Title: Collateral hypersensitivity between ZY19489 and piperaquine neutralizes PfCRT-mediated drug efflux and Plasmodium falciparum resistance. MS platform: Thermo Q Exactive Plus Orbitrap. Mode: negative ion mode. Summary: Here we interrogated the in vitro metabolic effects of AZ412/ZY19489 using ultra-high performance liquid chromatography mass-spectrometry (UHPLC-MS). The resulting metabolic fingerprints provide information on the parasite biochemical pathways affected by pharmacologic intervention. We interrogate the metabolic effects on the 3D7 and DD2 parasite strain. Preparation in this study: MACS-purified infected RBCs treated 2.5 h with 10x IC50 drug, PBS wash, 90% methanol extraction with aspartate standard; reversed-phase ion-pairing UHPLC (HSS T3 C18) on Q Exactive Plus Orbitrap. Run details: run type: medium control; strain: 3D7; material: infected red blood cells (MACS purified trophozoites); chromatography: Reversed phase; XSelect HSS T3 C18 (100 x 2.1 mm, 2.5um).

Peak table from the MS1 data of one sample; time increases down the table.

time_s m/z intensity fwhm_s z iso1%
61 308.208 3.9e5 64 - -
63 248.187 1.4e5 67 - -
64 140.999 8.4e4 9 - -
64 309.212 6.4e4 50 - -
70 174.957 2.0e5 5 - -
70 141.000 1.2e5 6 - -
70 141.005 8.8e4 6 - -
70 342.317 7.7e4 6 - -
70 196.939 6.0e4 5 - -
70 353.308 6.4e4 6 - -
70 346.814 6.3e4 5 - -
72 141.014 2.5e5 5 - -
72 619.021 2.3e5 20 - -
72 141.062 7.2e4 10 - -
72 112.052 3.1e5 39 - -
72 140.971 1.1e5 8 - -
73 173.104 4.1e5 21 - -
73 218.140 5.6e5 4 - -
73 391.108 9.3e4 10 - -
74 455.014 3.6e5 24 1 18
74 374.006 1.4e5 13 - -
74 717.045 1.2e5 11 - -
74 579.065 1.1e5 15 - -
74 661.068 8.1e4 13 - -
74 731.014 4.6e5 12 1 20
74 537.017 3.6e5 16 1 13
74 415.058 1.6e5 16 - -
74 783.028 1.1e5 13 - -
74 497.061 1.1e5 9 - -
74 151.061 8.1e4 7 - -
74 674.038 7.7e4 13 2 43
74 749.034 5.8e4 8 2 47
75 634.040 5.5e5 12 1 23
75 209.005 4.8e5 25 - -
75 701.024 2.2e5 13 - -
75 145.098 2.1e5 11 - -
75 157.012 9.5e4 5 - -
75 223.013 7.6e4 7 - -
75 181.072 7.5e4 4 - -
75 715.541 7.0e4 11 - -
75 473.111 6.6e4 12 - -
76 143.021 6.0e5 8 - -
76 756.042 2.1e5 12 2 46
76 141.007 1.3e5 7 - -
76 797.545 1.1e5 10 - -
76 309.105 9.1e4 15 - -
76 151.061 7.9e4 3 - -
76 141.024 1.3e5 2 - -
76 764.028 8.8e4 12 1 30
76 223.025 7.3e4 11 - -
76 723.027 6.4e4 10 - -
77 186.038 1.6e5 2 - -
77 141.034 1.4e5 5 - -
77 141.062 1.2e5 10 - -
79 140.999 2.4e5 5 - -
79 141.039 9.0e4 4 - -
80 201.026 3.5e5 2 - -
80 716.043 5.0e5 12 - -
80 238.994 3.8e5 10 - -
80 140.778 1.3e5 5 - -
80 141.256 7.6e4 5 - -
80 197.080 6.1e4 8 - -
81 209.005 6.7e5 3 1 6
81 649.011 6.0e5 12 1 21
81 89.024 4.6e5 3 - -
81 171.028 3.4e5 2 - -
81 251.052 2.8e5 15 - -
81 145.098 2.7e5 5 - -
81 514.051 2.4e5 3 - -
81 151.061 2.4e5 2 - -
81 210.000 2.1e5 12 - -
81 333.055 2.0e5 19 - -
81 292.003 1.8e5 12 - -
81 596.055 1.8e5 3 - -
81 119.035 1.7e5 2 - -
81 181.072 1.6e5 2 - -
81 529.038 1.2e5 4 - -
81 705.069 1.2e5 3 - -
81 105.019 1.1e5 2 - -
81 253.031 1.1e5 2 - -
81 155.033 9.7e4 4 - -
81 787.072 8.6e4 3 - -
81 158.989 8.3e4 3 - -
81 335.034 8.0e4 2 - -
81 611.042 7.3e4 3 - -
81 172.023 6.8e4 6 - -
81 583.121 6.8e5 3 1 16
81 295.053 6.0e5 4 1 11
81 201.026 6.0e5 4 1 7
81 283.029 5.9e5 5 1 12
81 268.042 5.5e5 4 1 8
81 350.045 5.2e5 3 1 8
81 665.124 5.1e5 3 1 18
81 377.056 4.6e5 3 1 12
81 447.035 4.5e5 4 1 17
81 156.028 4.4e5 4 - -
81 365.032 4.4e5 5 - -
81 747.127 3.7e5 3 1 22
81 459.059 2.8e5 3 - -
81 432.048 2.7e5 4 - -
81 227.102 2.2e5 15 - -
81 541.062 2.1e5 3 - -
81 101.061 1.9e5 14 - -
81 129.056 1.8e5 10 - -
81 343.002 1.8e5 5 - -
81 326.234 1.8e5 311 - -
81 158.119 1.7e5 236 - -
81 320.034 1.7e5 4 - -
81 391.072 1.6e5 4 - -
81 318.069 1.5e5 3 - -
81 623.066 1.5e5 3 - -
81 402.038 1.5e5 3 - -
81 241.092 1.4e5 3 - -
81 238.031 1.3e5 4 - -
81 282.208 1.2e5 296 - -
81 678.058 1.0e5 3 - -
81 484.041 9.8e4 3 - -
81 435.088 9.7e4 3 - -
81 323.095 9.5e4 3 - -
81 425.005 9.3e4 5 - -
81 202.027 8.9e4 5 - -
81 566.044 8.6e4 3 - -
81 507.008 8.6e4 3 - -
81 599.095 8.5e4 4 - -
81 622.071 8.5e4 3 - -
81 760.062 7.7e4 3 - -
81 517.091 7.6e4 3 - -
81 681.099 7.3e4 2 - -
81 242.087 7.1e4 2 - -
81 353.085 6.9e4 4 - -
81 473.075 6.8e4 5 - -
81 202.016 6.7e4 2 - -
81 243.172 6.5e4 94 - -
81 589.012 6.1e4 3 - -
81 271.082 6.0e4 4 - -
81 482.075 5.9e4 2 - -
82 104.035 6.6e5 6 - -
82 236.066 5.7e5 3 - -
82 364.061 4.1e5 5 - -
82 131.083 3.9e5 4 - -
82 214.182 3.6e5 98 1 14
82 112.052 3.4e5 79 - -
82 260.999 2.9e5 6 - -
82 376.061 2.5e5 5 - -
82 446.064 2.3e5 5 - -
82 228.161 2.2e5 304 - -
82 309.068 1.9e5 5 - -
82 321.081 1.7e5 5 - -
82 545.016 1.7e5 5 - -
82 458.064 1.6e5 3 - -
82 234.158 1.5e5 14 - -
82 627.019 1.4e5 3 - -
82 111.082 1.3e5 14 - -
82 528.067 1.3e5 5 - -
82 286.166 1.1e5 101 - -
82 610.070 1.1e5 3 - -
82 174.102 1.0e5 4 - -
82 540.067 9.0e4 3 - -
82 400.072 8.5e4 3 - -
82 225.113 7.9e4 7 - -
82 266.176 7.8e4 91 - -
82 232.156 7.7e4 130 - -
82 100.041 7.6e4 100 - -
82 198.150 7.2e4 89 - -
82 704.074 7.1e4 3 - -
82 240.161 7.1e4 98 - -
82 555.078 6.6e4 3 - -
82 451.202 6.6e4 3 - -
82 405.099 6.5e4 3 - -
82 692.074 6.5e4 2 - -
82 709.023 6.4e4 4 - -
82 343.261 6.1e4 62 - -
82 222.135 5.8e4 3 - -
83 288.182 7.0e5 296 - -
83 165.078 6.8e5 5 1 7
83 227.065 5.2e5 5 - -
83 282.057 5.1e5 6 - -
83 294.058 3.7e5 6 1 13
83 381.010 3.1e5 5 - -
83 280.192 2.6e5 303 - -
83 284.260 2.5e5 98 - -
83 212.166 2.4e5 301 - -
83 210.150 2.3e5 130 - -
83 272.187 2.3e5 296 - -
83 113.036 1.8e5 6 - -
83 142.087 1.7e5 186 - -
83 342.229 1.4e5 301 1 24
83 300.129 1.2e5 4 - -
83 344.245 1.2e5 193 - -
83 369.199 9.7e4 4 - -
83 347.217 8.9e4 4 - -
83 184.098 8.1e4 75 - -
83 326.307 7.3e4 64 - -
83 228.197 6.9e4 5 - -
83 382.133 6.4e4 3 - -
83 270.244 6.3e4 79 - -
83 208.135 6.1e4 101 - -
83 533.205 6.0e4 4 - -
83 135.051 5.9e4 92 - -
83 239.017 6.9e5 6 1 6
83 299.007 4.4e5 5 - -
83 463.013 2.6e5 5 - -
83 258.071 1.4e5 5 - -
83 314.145 1.3e5 4 - -
83 114.020 1.2e5 9 - -
83 327.140 1.2e5 4 - -
83 326.145 8.2e4 4 - -
83 199.034 7.0e4 7 - -
83 396.148 5.8e4 4 - -
84 245.076 2.4e5 4 - -
84 298.115 2.3e5 4 - -
84 272.087 2.2e5 4 - -
84 271.092 1.3e5 5 - -
84 284.099 1.1e5 5 - -
84 310.115 9.1e4 4 - -
84 284.087 7.6e4 5 - -
84 231.060 7.5e4 4 - -
84 311.110 6.6e4 5 - -
84 144.078 6.3e4 3 - -
84 285.082 6.3e4 3 - -
84 259.091 2.0e5 5 - -
84 257.076 8.5e4 5 - -
84 225.062 6.6e4 8 - -
85 246.042 5.9e5 6 1 7
85 328.045 1.9e5 5 - -
85 305.079 9.3e4 4 - -
86 410.049 9.0e4 5 - -
88 255.097 1.6e5 4 - -
88 262.166 1.1e5 149 - -
88 267.097 8.1e4 4 - -
88 294.120 7.2e4 4 - -
88 268.092 6.9e4 5 - -
88 241.081 6.8e4 5 - -
89 360.066 5.1e5 5 1 11
89 251.102 5.0e5 4 1 11
89 442.069 2.6e5 5 1 13
89 333.105 2.5e5 4 1 13
89 524.072 1.1e5 6 1 18
89 340.198 9.5e4 97 - -
89 497.111 9.0e4 4 - -
89 301.084 8.1e4 4 - -
89 310.150 7.0e4 5 - -
89 579.114 6.0e4 4 - -
89 182.044 2.5e5 5 - -
89 415.108 1.4e5 4 - -
90 346.050 9.3e4 5 - -
90 264.047 8.4e4 5 - -
90 132.067 6.3e4 225 - -
91 201.100 6.8e4 4 - -
91 335.120 7.4e4 5 - -
92 196.062 2.9e5 5 1 11
92 253.117 1.9e5 5 - -
93 199.078 2.0e5 15 1 13
93 362.082 4.1e5 8 1 12
94 444.085 1.7e5 7 1 15
94 419.140 1.1e5 11 - -
94 348.066 1.0e5 12 - -
94 312.166 7.0e4 12 - -
94 337.136 2.1e5 16 1 13
94 266.063 1.3e5 17 - -
94 186.052 7.8e4 16 - -
94 219.143 7.8e4 24 - -
94 526.088 7.5e4 7 - -
94 214.049 6.4e4 16 - -
94 501.143 6.3e4 11 - -
95 184.059 3.7e5 18 - -
97 134.047 4.2e5 108 - -
98 232.119 1.1e5 288 - -
100 416.023 1.3e5 101 - -
102 233.103 3.9e5 304 - -
104 255.133 6.3e5 16 1 11
105 274.061 6.9e4 19 - -
106 212.060 1.2e5 16 - -
109 170.119 9.9e4 159 - -
110 275.187 1.2e5 299 - -
114 157.062 6.1e4 16 - -
114 274.166 1.6e5 293 - -
116 151.040 7.3e4 368 - -
117 274.203 2.4e5 296 - -
117 169.124 7.4e4 335 - -
117 238.145 7.2e4 319 - -
117 252.161 6.9e4 298 - -
124 85.029 7.1e4 159 - -
124 316.250 6.7e4 194 - -
125 172.143 1.2e5 311 - -
128 230.047 4.9e5 13 1 9
128 289.185 1.0e5 100 - -
128 312.050 6.9e4 15 - -
129 319.077 1.8e5 9 1 12
129 216.031 1.5e5 14 - -
130 244.032 1.5e5 12 - -
130 156.078 1.0e5 15 - -
131 306.033 6.8e4 13 - -
131 185.118 1.3e5 345 - -
131 225.114 8.8e4 105 - -
131 156.075 7.5e4 309 - -
132 155.108 5.2e5 352 - -
132 322.188 2.1e5 285 - -
132 195.139 7.5e4 158 - -
133 219.143 7.9e4 60 - -
133 253.218 6.4e4 324 - -
134 354.229 1.0e5 297 - -
134 298.203 6.1e4 176 - -
134 281.180 5.8e4 84 - -
135 183.103 1.0e5 341 - -
137 168.067 3.2e5 21 - -
137 260.187 8.0e4 193 - -
138 241.218 1.1e5 325 1 17
138 95.025 2.5e5 13 - -
139 199.171 1.8e5 314 - -
139 142.096 1.1e5 310 - -
140 306.193 1.5e5 158 - -
140 248.187 1.4e5 99 - -
142 170.082 1.5e5 74 - -
142 242.140 1.0e5 306 - -
142 122.033 8.9e4 101 - -
143 202.988 1.3e5 43 - -
146 135.045 3.2e5 337 - -
146 185.155 2.1e5 336 - -
146 174.114 1.8e5 234 - -
146 172.106 1.4e5 316 - -
146 290.198 6.9e4 284 - -
146 141.056 2.0e5 371 - -
146 211.134 8.0e4 318 - -
146 142.124 7.2e4 157 - -
147 308.208 3.7e5 100 - -
147 116.080 8.7e4 236 - -
148 230.176 3.4e5 334 - -
148 246.171 1.9e5 299 - -
149 155.002 3.3e5 52 - -
149 217.003 5.8e5 65 - -
150 219.088 1.0e5 294 - -
151 239.065 1.5e5 4 - -
152 144.111 1.2e5 327 - -
152 214.145 7.3e4 186 - -
152 309.212 5.8e4 87 - -
152 224.130 8.1e4 308 - -
153 160.936 1.8e5 21 - -
153 226.145 6.7e5 327 - -
153 182.989 4.6e5 324 - -
153 280.177 4.1e5 100 - -
153 169.087 1.5e5 328 - -
153 154.088 1.2e5 303 - -
153 169.062 6.7e4 335 - -
153 312.219 5.8e4 102 - -
154 143.071 3.1e5 355 - -
154 115.040 2.5e5 241 1 5
154 103.040 2.3e5 99 - -
154 234.135 2.1e5 295 1 14
154 199.134 1.3e5 341 - -
154 243.010 7.0e4 76 - -
154 250.130 6.8e4 130 - -
155 197.119 5.9e4 153 - -
156 140.108 3.2e5 157 - -
156 239.129 1.9e5 95 1 18
156 198.075 1.3e5 20 - -
156 156.111 5.9e4 318 - -
157 212.091 6.5e5 23 - -
157 288.077 1.2e5 21 - -
157 244.156 6.5e4 130 - -
157 303.193 6.1e4 109 - -
159 192.105 6.6e4 7 - -
159 365.168 6.2e4 19 - -
160 130.099 7.0e4 4 - -
161 359.151 1.1e5 22 1 14
162 261.182 3.9e5 10 - -
164 436.241 1.2e5 18 1 24
164 131.085 1.2e5 25 - -
164 192.105 7.0e4 11 - -
164 430.224 1.1e5 19 - -
165 145.087 3.1e5 323 - -
165 170.082 1.6e5 247 1 11
165 160.106 1.1e5 335 - -
166 130.103 7.2e4 5 - -
166 184.134 6.8e4 29 - -
167 168.103 6.1e4 321 - -
172 130.103 7.4e4 4 - -
172 190.109 7.4e4 278 - -
173 130.077 6.2e4 2 - -
174 130.090 1.3e5 10 - -
174 130.102 7.1e4 7 - -
176 261.182 4.6e5 11 1 14
177 333.144 3.0e5 11 1 16
177 311.162 3.3e5 10 1 14
180 130.072 5.9e4 9 - -
181 299.123 1.1e5 10 - -
184 361.141 3.6e5 12 - -
185 383.123 3.4e5 14 1 18
185 349.102 1.7e5 15 - -
186 276.055 2.2e5 18 1 12
187 362.145 7.6e4 10 - -
187 219.143 7.3e4 209 - -
190 262.070 1.7e5 11 - -
193 116.929 6.0e5 264 - -
193 160.936 1.9e5 55 - -
194 225.114 7.0e4 6 - -
199 168.067 7.6e4 20 - -
204 239.129 1.6e5 21 - -
204 168.028 1.0e5 20 - -
205 337.064 6.9e4 10 - -
